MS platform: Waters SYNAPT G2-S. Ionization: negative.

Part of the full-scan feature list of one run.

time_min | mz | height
2.85 | 529.068 | 1.6e4
2.85 | 453.081 | 8.5e3
2.85 | 170.082 | 8.4e3
2.85 | 551.050 | 7.1e3
2.85 | 380.175 | 6.3e3
2.85 | 255.066 | 5.5e3
2.87 | 218.997 | 1.5e4
2.87 | 375.167 | 1.4e4
2.87 | 165.055 | 1.4e4
2.87 | 374.136 | 1.2e4
2.87 | 635.200 | 1.2e4
2.88 | 345.156 | 8.6e3
2.88 | 549.164 | 5.8e3
2.90 | 401.182 | 2.1e4
2.90 | 297.098 | 1.1e4
2.92 | 242.140 | 4.6e4
2.92 | 303.182 | 2.8e4
2.92 | 403.198 | 2.6e4
2.92 | 172.098 | 2.5e4
2.92 | 187.007 | 2.2e4
2.93 | 184.098 | 8.6e5
2.93 | 430.209 | 2.4e4
2.93 | 140.108 | 1.5e4
2.93 | 346.097 | 5.4e3
2.96 | 445.079 | 1.9e5
2.96 | 269.046 | 8.3e4
2.96 | 543.047 | 1.9e4
2.96 | 175.025 | 9.4e3
2.96 | 565.029 | 6.9e3
2.98 | 165.055 | 2.1e4
2.98 | 475.090 | 1.1e4
2.98 | 147.045 | 9.4e3
2.98 | 299.057 | 6.0e3
3.00 | 253.051 | 4.6e4
3.00 | 599.074 | 1.2e4
3.00 | 240.124 | 7.7e3
3.00 | 228.124 | 7.5e3
3.01 | 345.156 | 1.2e4
3.01 | 361.151 | 9.9e3
3.01 | 171.103 | 5.9e3
3.03 | 217.108 | 6.6e4
3.03 | 320.118 | 1.7e4
3.08 | 349.151 | 1.7e5
3.08 | 595.169 | 3.2e4
3.08 | 219.124 | 2.0e4
3.08 | 228.124 | 9.9e3
3.08 | 693.137 | 5.8e3
3.08 | 371.133 | 5.3e3
3.10 | 172.098 | 2.4e5
3.10 | 447.095 | 1.3e5
3.10 | 271.062 | 2.5e4
3.10 | 367.186 | 8.9e3
3.10 | 361.151 | 8.7e3
3.10 | 222.077 | 8.4e3
3.10 | 545.063 | 7.5e3
3.10 | 567.045 | 6.3e3
3.10 | 175.025 | 6.0e3
3.10 | 128.108 | 5.9e3
3.10 | 199.098 | 5.8e3
3.10 | 433.115 | 5.3e3
3.12 | 308.078 | 7.8e3
3.15 | 242.140 | 7.6e3
3.16 | 278.107 | 1.2e4
3.16 | 201.113 | 6.4e3
3.20 | 175.097 | 5.9e3
3.21 | 361.151 | 2.6e4
3.21 | 347.136 | 1.6e4
3.21 | 244.119 | 9.5e3
3.21 | 349.003 | 5.5e3
3.23 | 204.067 | 5.7e4
3.25 | 281.115 | 6.0e4
3.25 | 242.140 | 1.0e4
3.25 | 237.125 | 5.8e3
3.27 | 383.172 | 2.5e4
3.27 | 445.078 | 1.2e4
3.28 | 477.178 | 1.6e4
3.28 | 345.120 | 6.9e3
3.28 | 303.109 | 6.7e3
3.28 | 443.063 | 5.4e3
3.30 | 385.188 | 6.5e3
3.35 | 265.120 | 2.3e4
3.38 | 477.178 | 9.5e4
3.38 | 361.151 | 1.7e4
3.38 | 575.146 | 1.5e4
3.38 | 121.029 | 8.6e3
3.40 | 206.082 | 2.0e5
3.40 | 268.065 | 1.9e4
3.40 | 162.092 | 6.7e3
3.40 | 295.083 | 5.3e3
3.41 | 385.188 | 4.8e4
3.41 | 399.167 | 6.6e3
3.45 | 405.214 | 5.5e3
3.48 | 266.140 | 6.7e3
3.51 | 387.203 | 3.6e5
3.51 | 325.141 | 2.7e4
3.51 | 449.110 | 1.9e4
3.51 | 775.415 | 1.9e4
3.51 | 547.078 | 1.1e4
3.51 | 507.154 | 8.7e3
3.51 | 273.077 | 7.7e3
3.53 | 445.079 | 5.5e3
3.55 | 201.113 | 7.6e3
3.55 | 363.167 | 6.0e3
3.56 | 277.130 | 1.0e4
3.58 | 447.095 | 1.4e4
3.61 | 385.188 | 6.0e3
3.63 | 144.045 | 3.9e4
3.63 | 325.094 | 8.8e3
3.65 | 306.139 | 8.4e3
3.65 | 377.146 | 5.7e3
3.67 | 245.093 | 1.2e4
3.69 | 216.124 | 2.9e4
3.69 | 277.130 | 1.3e4
3.69 | 116.035 | 7.9e3
3.73 | 417.120 | 3.2e5
3.73 | 835.249 | 3.6e4
3.73 | 537.070 | 1.3e4
3.78 | 204.067 | 5.0e5
3.78 | 160.076 | 1.7e5
3.78 | 431.123 | 4.0e4
3.78 | 103.055 | 1.1e4
3.78 | 130.066 | 1.1e4
3.78 | 324.017 | 9.5e3
3.78 | 132.082 | 9.4e3
3.78 | 289.166 | 6.9e3
3.78 | 652.164 | 6.0e3
3.78 | 355.104 | 5.5e3
3.80 | 447.095 | 1.8e4
3.80 | 389.219 | 1.5e4
3.80 | 327.109 | 5.9e3
3.81 | 295.130 | 2.4e4
3.88 | 417.120 | 7.3e5
3.88 | 835.249 | 1.3e5
3.88 | 515.088 | 3.1e4
3.88 | 537.070 | 1.8e4
3.88 | 857.231 | 1.3e4
3.89 | 433.115 | 1.3e4
3.89 | 321.156 | 6.6e3
3.93 | 383.172 | 1.4e4
3.93 | 401.183 | 5.6e3
3.93 | 348.149 | 5.4e3
3.95 | 254.140 | 3.7e4
3.98 | 505.100 | 7.5e3
3.98 | 349.003 | 7.2e3
4.06 | 153.019 | 2.1e4
4.08 | 187.097 | 1.0e5
4.08 | 125.097 | 1.2e4
4.08 | 209.079 | 5.7e3
4.11 | 341.125 | 9.6e4
4.11 | 237.125 | 2.1e4
4.11 | 461.075 | 5.5e3
4.13 | 203.129 | 5.5e3
4.15 | 485.168 | 1.2e4
4.24 | 489.142 | 1.2e4
4.24 | 387.167 | 1.1e4
4.28 | 361.187 | 5.8e3
4.33 | 269.046 | 6.3e4
4.33 | 615.068 | 9.8e3
4.35 | 385.188 | 1.8e5
4.35 | 505.138 | 6.9e3
4.40 | 345.120 | 6.6e3
4.43 | 189.113 | 1.1e4
4.50 | 335.005 | 1.1e4
4.53 | 335.023 | 1.0e4
4.55 | 279.135 | 1.0e4
4.56 | 333.008 | 3.8e5
4.56 | 268.156 | 3.4e5
4.56 | 253.051 | 1.7e5
4.56 | 537.320 | 1.8e4
4.56 | 388.106 | 1.2e4
4.56 | 559.302 | 8.3e3
4.56 | 447.131 | 5.4e3
4.56 | 515.088 | 5.3e3
4.63 | 186.113 | 1.1e5
4.63 | 395.217 | 8.4e3
4.63 | 306.063 | 6.0e3
4.71 | 267.160 | 5.8e3
4.75 | 225.077 | 1.0e4
4.75 | 261.114 | 8.9e3
4.88 | 488.161 | 5.6e3
4.90 | 264.074 | 8.8e3
4.91 | 363.019 | 1.5e4
4.93 | 373.188 | 1.4e5
4.93 | 291.001 | 9.5e3
4.93 | 747.384 | 9.4e3
4.93 | 493.138 | 7.3e3
4.95 | 425.183 | 5.8e3
4.98 | 263.129 | 5.9e3
5.03 | 323.118 | 2.7e4
5.03 | 155.107 | 1.1e4
5.03 | 387.203 | 9.6e3
5.06 | 259.098 | 1.4e4
5.10 | 387.167 | 1.1e4
5.11 | 256.156 | 6.1e3
5.18 | 266.140 | 6.7e3
5.23 | 203.129 | 7.5e3
5.24 | 383.172 | 3.0e4
5.26 | 452.197 | 5.5e3
5.41 | 449.110 | 7.8e4
5.41 | 273.077 | 1.6e4
5.41 | 186.113 | 8.9e3
5.41 | 547.078 | 8.7e3
5.43 | 203.129 | 1.4e4
5.46 | 439.162 | 6.2e3
5.48 | 253.051 | 1.7e5
5.50 | 155.107 | 1.3e4
5.50 | 199.098 | 5.7e3
5.52 | 371.081 | 1.3e4
5.54 | 255.066 | 4.4e4
5.61 | 301.129 | 7.9e3
5.63 | 385.187 | 2.7e4
5.63 | 375.167 | 2.3e4
5.64 | 443.099 | 2.8e4
5.66 | 349.003 | 1.1e4
5.68 | 449.110 | 2.5e4
5.71 | 155.107 | 1.6e4
5.71 | 199.098 | 1.0e4
5.71 | 221.080 | 5.7e3
5.76 | 337.039 | 9.5e4
5.76 | 198.114 | 2.0e4
5.76 | 387.167 | 1.1e4
5.78 | 467.215 | 8.5e3
5.83 | 391.198 | 6.1e3
5.84 | 419.229 | 1.1e4
5.86 | 198.114 | 2.2e4
5.86 | 269.176 | 6.7e3
5.89 | 201.113 | 2.4e5
5.89 | 256.156 | 2.3e4
5.89 | 139.112 | 1.6e4
5.89 | 445.115 | 1.3e4
5.89 | 223.095 | 1.2e4
5.89 | 387.203 | 1.1e4
5.91 | 703.370 | 3.2e4
5.94 | 320.151 | 5.8e3
5.96 | 433.116 | 9.0e5
5.96 | 257.082 | 6.5e4
5.96 | 531.083 | 2.1e4
5.96 | 487.090 | 1.9e4
5.96 | 175.025 | 1.6e4
5.96 | 455.097 | 1.4e4
5.96 | 113.024 | 5.3e3
5.98 | 201.113 | 2.5e5
5.98 | 139.112 | 1.2e4
5.99 | 431.194 | 1.1e4
6.01 | 360.150 | 5.4e4
6.01 | 387.203 | 4.3e4
6.01 | 199.134 | 7.6e3
6.01 | 413.219 | 7.4e3
6.03 | 463.125 | 8.8e3
6.04 | 321.045 | 3.4e5
6.04 | 402.171 | 3.7e4
6.07 | 389.219 | 6.0e4
6.11 | 465.200 | 1.4e4
6.19 | 360.149 | 1.6e4
6.19 | 459.095 | 5.7e3
6.23 | 401.219 | 2.1e4
6.23 | 242.140 | 8.2e3
6.27 | 286.166 | 5.0e4
6.27 | 415.199 | 1.6e4
6.27 | 351.055 | 5.3e3
6.31 | 303.145 | 3.2e5
6.31 | 355.141 | 2.0e5
6.32 | 349.003 | 4.9e4
6.32 | 203.129 | 7.6e3
6.34 | 302.107 | 3.3e4
6.34 | 461.111 | 1.1e4
6.36 | 445.116 | 4.1e4
6.38 | 373.152 | 8.2e4
6.41 | 415.199 | 8.1e5
6.41 | 387.167 | 7.8e3
6.41 | 483.186 | 5.5e3
6.44 | 269.046 | 9.6e4
6.44 | 198.114 | 2.9e4
6.44 | 305.161 | 1.3e4
6.46 | 290.144 | 2.0e4
6.46 | 401.219 | 1.7e4
6.46 | 283.062 | 7.0e3
6.49 | 413.219 | 6.6e3
6.51 | 487.090 | 1.6e4
6.51 | 361.203 | 1.0e4
6.51 | 719.315 | 5.7e3
6.52 | 376.144 | 1.3e4
6.52 | 253.145 | 7.9e3
6.54 | 569.336 | 1.0e5
6.54 | 329.162 | 6.5e4
6.54 | 256.156 | 7.2e3
6.54 | 467.194 | 7.0e3
6.56 | 401.183 | 2.0e4
6.58 | 353.035 | 1.4e5
6.58 | 200.129 | 4.5e4
6.58 | 273.077 | 2.8e4
6.58 | 305.161 | 1.6e4
6.59 | 383.172 | 4.1e4
6.59 | 371.136 | 3.0e4
6.59 | 387.204 | 3.0e4
6.59 | 212.129 | 1.1e4
6.59 | 355.140 | 9.5e3
6.59 | 317.161 | 8.4e3
6.59 | 413.219 | 7.3e3
6.64 | 327.218 | 1.1e4
6.64 | 405.190 | 8.4e3
6.66 | 183.103 | 1.1e4
6.66 | 401.219 | 1.0e4
6.66 | 201.113 | 8.6e3
6.67 | 415.235 | 2.5e4
6.67 | 431.136 | 1.5e4
6.67 | 360.150 | 9.5e3
6.69 | 244.156 | 4.4e4
6.69 | 254.140 | 9.3e3
6.71 | 316.123 | 8.5e4
6.71 | 481.210 | 3.2e4
6.71 | 222.114 | 1.9e4
6.71 | 385.188 | 1.3e4
6.71 | 410.129 | 1.1e4
6.72 | 212.129 | 6.4e3
6.72 | 197.155 | 6.2e3
6.74 | 224.130 | 6.4e3
6.76 | 415.198 | 2.2e4
6.78 | 317.161 | 2.4e4
6.78 | 553.340 | 2.2e4
6.78 | 233.095 | 5.4e3
6.80 | 277.023 | 2.6e4
6.80 | 461.146 | 1.1e4
6.84 | 329.234 | 3.6e4
6.84 | 379.177 | 1.4e4
6.84 | 257.082 | 1.4e4
6.84 | 255.160 | 7.2e3
6.86 | 363.019 | 8.3e3
6.87 | 226.145 | 7.1e3
6.89 | 224.129 | 2.8e4
6.89 | 401.219 | 1.1e4
6.92 | 267.066 | 1.7e4
6.92 | 214.145 | 8.6e3
6.94 | 514.286 | 4.2e4
6.99 | 347.024 | 2.2e4
7.02 | 343.177 | 1.1e5
7.02 | 379.014 | 2.7e4
7.02 | 299.057 | 1.0e4
7.07 | 277.145 | 1.7e4
7.09 | 319.177 | 8.2e3
7.09 | 957.510 | 6.2e3
7.11 | 393.193 | 6.1e3
7.14 | 266.140 | 1.1e5
7.17 | 941.516 | 7.2e4
7.17 | 987.522 | 5.7e4
7.26 | 911.505 | 4.5e4
7.26 | 285.077 | 7.8e3
7.26 | 913.510 | 5.3e3
7.27 | 795.457 | 8.5e3
7.32 | 407.281 | 1.1e4
7.35 | 345.193 | 1.1e4
7.39 | 371.209 | 6.0e5
7.39 | 251.129 | 4.3e4
7.39 | 525.249 | 5.6e3
7.40 | 227.129 | 1.8e4
7.40 | 439.197 | 1.2e4
7.42 | 283.062 | 1.1e4
7.42 | 1067.549 | 8.1e3
7.44 | 1113.555 | 5.9e3
7.46 | 346.170 | 1.1e4
7.49 | 330.139 | 2.5e4
7.54 | 335.060 | 2.9e4
7.54 | 347.208 | 1.2e4
7.55 | 363.019 | 9.0e3
7.55 | 351.182 | 6.0e3
7.79 | 385.224 | 1.1e5
7.79 | 313.239 | 9.2e3
7.80 | 265.145 | 5.8e3
7.84 | 344.154 | 1.8e5
7.97 | 631.388 | 5.5e3
8.19 | 529.067 | 5.8e3
8.24 | 564.333 | 2.0e4
8.32 | 476.280 | 6.9e4
8.34 | 564.333 | 1.9e5
8.34 | 504.311 | 7.5e4
8.39 | 295.228 | 1.9e4
8.48 | 333.171 | 5.8e3
8.60 | 540.332 | 1.5e5
8.60 | 480.311 | 6.5e4
8.72 | 478.295 | 7.7e3
8.74 | 566.347 | 3.1e4
8.74 | 506.327 | 1.1e4
8.79 | 526.353 | 3.1e4
8.79 | 466.331 | 1.8e4
8.79 | 295.228 | 7.5e3
8.85 | 347.187 | 1.3e4
8.85 | 299.096 | 7.4e3
8.90 | 301.158 | 2.4e4
8.94 | 299.259 | 9.1e3
9.02 | 610.374 | 5.6e3
9.14 | 361.202 | 2.2e4
9.23 | 415.250 | 1.3e4
9.23 | 568.364 | 1.1e4
9.27 | 377.144 | 3.3e4
9.27 | 277.218 | 1.5e4
9.40 | 271.228 | 6.3e3
9.42 | 327.127 | 4.1e4
9.42 | 429.266 | 7.3e3
9.42 | 351.219 | 7.0e3
9.49 | 353.143 | 5.6e4
